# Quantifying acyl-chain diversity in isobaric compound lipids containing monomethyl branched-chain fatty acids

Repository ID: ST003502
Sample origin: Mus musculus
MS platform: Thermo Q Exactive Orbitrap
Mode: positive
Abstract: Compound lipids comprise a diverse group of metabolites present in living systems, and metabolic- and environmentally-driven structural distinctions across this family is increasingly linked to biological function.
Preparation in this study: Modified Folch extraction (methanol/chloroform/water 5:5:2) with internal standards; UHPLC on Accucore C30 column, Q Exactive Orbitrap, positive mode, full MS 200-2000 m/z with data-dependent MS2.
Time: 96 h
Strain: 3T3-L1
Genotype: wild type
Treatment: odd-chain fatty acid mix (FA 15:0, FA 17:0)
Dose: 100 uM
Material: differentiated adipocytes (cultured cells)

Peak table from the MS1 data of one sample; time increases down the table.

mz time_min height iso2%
836.769 29.38 1.2e6 -
834.754 29.38 8.5e5 -
794.723 29.38 5.0e5 -
846.754 29.38 4.4e5 -
810.753 29.38 4.3e5 -
863.789 29.38 3.9e5 -
825.773 29.38 3.9e5 -
865.804 29.38 3.6e5 -
818.723 29.38 3.4e5 -
866.853 29.40 2.0e6 19
593.586 29.40 1.0e6 9
871.808 29.41 5.7e5 -
932.901 29.41 3.9e5 -
822.754 29.53 3.1e6 -
850.785 29.53 2.6e6 29
848.770 29.53 2.5e6 -
820.739 29.53 2.5e6 -
836.769 29.53 2.0e6 -
834.754 29.53 1.5e6 -
808.739 29.53 1.3e6 -
876.801 29.53 1.3e6 -
862.786 29.53 1.2e6 -
864.800 29.53 1.1e6 28
794.723 29.53 9.5e5 -
846.754 29.53 8.7e5 -
878.815 29.53 8.3e5 27
806.723 29.53 7.9e5 -
810.753 29.53 7.3e5 16
796.738 29.53 6.7e5 -
818.723 29.53 6.3e5 -
874.786 29.53 6.3e5 -
792.707 29.53 6.0e5 -
890.817 29.53 5.3e5 -
860.770 29.53 5.1e5 -
904.832 29.53 4.7e5 -
892.831 29.53 4.0e5 -
832.739 29.53 3.5e5 -
1032.989 29.56 3.8e5 -
967.867 29.57 5.9e5 -
968.870 29.58 3.4e5 -
